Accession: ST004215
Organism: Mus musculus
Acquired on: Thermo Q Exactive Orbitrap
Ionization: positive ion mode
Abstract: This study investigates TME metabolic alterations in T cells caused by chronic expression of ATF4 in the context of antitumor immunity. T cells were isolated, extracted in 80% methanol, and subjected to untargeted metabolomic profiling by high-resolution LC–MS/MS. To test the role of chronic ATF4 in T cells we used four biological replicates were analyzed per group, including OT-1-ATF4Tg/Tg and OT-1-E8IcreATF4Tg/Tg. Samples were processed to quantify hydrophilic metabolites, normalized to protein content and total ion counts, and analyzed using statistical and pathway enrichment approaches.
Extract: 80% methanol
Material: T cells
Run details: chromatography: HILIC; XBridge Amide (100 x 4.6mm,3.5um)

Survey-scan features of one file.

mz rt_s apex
212.842 679 1.4e6
166.086 680 4.2e6
94.930 680 3.9e6
136.940 684 6.2e7
234.917 684 2.4e7
79.990 684 1.4e7
176.875 684 8.7e6
332.894 684 7.9e6
166.951 684 2.6e6
430.870 684 1.4e6
290.883 684 1.0e6
334.873 684 6.4e5
83.060 685 3.8e6
112.896 685 1.6e6
138.919 685 7.4e5
96.928 685 6.5e5
584.088 687 8.0e5
208.013 687 6.3e5
166.086 689 4.6e6
123.055 689 1.2e6
664.115 689 1.0e6
160.901 690 1.8e6
316.920 692 5.3e6
64.016 692 3.6e6
104.992 692 2.4e6
414.897 692 1.1e6
274.909 692 7.8e5
218.943 694 1.7e7
398.923 694 2.0e6
78.956 694 1.8e6
258.936 694 1.2e6
480.926 694 7.5e5
340.881 694 6.6e5
122.945 694 6.6e5
162.899 694 6.0e5
120.966 695 1.9e7
300.946 695 8.2e6
144.927 695 4.8e6
382.949 695 3.2e6
150.977 695 1.3e6
324.907 695 9.2e5
161.993 695 7.0e5
180.987 695 6.4e5
104.992 697 3.9e7
135.003 697 2.2e6
464.952 697 1.4e6
64.016 699 3.7e7
202.969 699 2.9e7
242.962 699 2.3e6
308.933 699 2.1e6
90.055 699 1.6e6
390.936 699 9.3e5
546.955 699 8.7e5
286.951 699 5.7e5
284.972 700 2.4e7
366.975 700 1.0e7
62.982 700 1.1e6
186.986 705 1.2e6
368.972 705 6.2e5
104.996 707 6.4e5
105.042 710 2.3e7
448.978 710 5.5e6
530.981 710 3.0e6
612.983 710 1.5e6
694.986 710 9.7e5
269.013 710 7.3e5
575.975 710 6.3e5
776.988 710 6.2e5
104.992 712 1.1e8
186.992 712 2.7e6
162.951 712 8.5e5
80.948 712 5.8e5
64.016 717 6.0e7
122.081 717 1.7e6
244.954 718 1.5e6
162.050 718 8.1e5
187.004 720 1.2e6
326.957 720 8.7e5
534.975 720 7.7e5
172.980 720 6.8e5
104.992 722 1.2e8
226.988 722 1.1e7
135.003 722 5.3e6
217.006 722 2.0e6
62.982 722 1.6e6
186.987 722 1.5e6
176.066 722 1.5e6
254.983 722 1.5e6
64.016 723 5.8e7
270.977 725 3.2e6
434.984 727 1.6e6
64.016 728 7.0e7
105.042 728 3.0e7
187.002 728 8.2e5
186.995 730 2.0e8
104.992 730 1.2e8
146.019 730 3.7e7
62.982 730 1.5e6
336.985 730 6.2e5
374.962 732 6.8e6
299.009 732 2.3e6
381.012 732 1.1e6
463.015 732 7.2e5
408.960 732 7.0e5
64.016 733 6.6e7
292.959 735 1.2e7
187.003 737 1.0e6
375.965 737 7.1e5
104.992 738 1.2e8
186.992 738 3.4e6
89.107 740 7.4e5
105.042 741 3.4e7
186.987 741 1.6e6
598.989 743 1.2e6
293.963 743 7.1e5
187.004 745 1.2e6
269.013 745 1.1e6
351.023 745 6.5e5
188.999 746 1.7e6
258.069 746 8.2e5
497.967 746 7.1e5
702.973 748 3.2e6
649.992 748 1.9e6
690.992 748 1.4e6
661.972 748 6.2e5
680.991 748 5.7e5
64.016 750 8.1e7
228.022 750 5.9e6
516.986 750 3.4e6
762.018 750 1.6e6
579.969 750 8.7e5
123.055 750 8.4e5
268.998 751 1.9e8
351.001 751 9.4e7
433.004 751 6.3e7
515.007 751 3.9e7
679.012 751 1.5e7
843.017 751 6.0e6
526.988 751 4.7e6
538.969 751 4.7e6
620.970 751 3.7e6
866.979 751 1.5e6
527.490 751 1.4e6
187.004 751 1.2e6
609.491 751 9.5e5
679.513 751 6.8e5
340.071 751 5.7e5
597.010 753 2.5e7
456.965 753 2.6e6
186.988 753 1.7e6
268.986 753 1.7e6
268.983 753 1.5e6
720.014 753 1.5e6
731.994 753 1.2e6
66.334 753 9.1e5
638.512 753 8.1e5
350.978 753 6.8e5
720.515 753 6.3e5
350.983 753 5.7e5
64.016 756 8.1e7
772.995 756 7.9e5
691.494 756 6.3e5
104.992 758 1.2e8
165.013 758 3.4e6
186.992 758 3.2e6
608.991 758 2.6e6
638.011 758 2.3e6
485.986 758 1.6e6
650.493 758 7.9e5
813.997 758 7.5e5
268.979 758 5.8e5
64.016 759 8.3e7
105.042 759 3.7e7
761.014 759 8.2e6
567.989 759 4.4e6
680.015 759 2.5e6
784.976 759 2.4e6
556.008 759 1.4e6
568.491 759 1.3e6
517.012 759 1.2e6
802.016 759 1.1e6
597.512 759 6.9e5
64.016 761 8.4e7
104.996 763 7.7e5
64.017 763 6.3e5
64.016 764 7.8e7
62.982 764 2.0e6
128.953 766 1.8e7
120.966 766 2.6e6
250.949 766 1.1e6
595.930 766 1.0e6
294.938 766 7.9e5
376.941 766 6.9e5
64.016 768 3.5e7
118.086 768 6.3e6
122.081 768 2.2e6
106.971 768 1.4e6
573.948 768 1.1e6
210.956 768 1.0e6
146.165 769 6.3e6
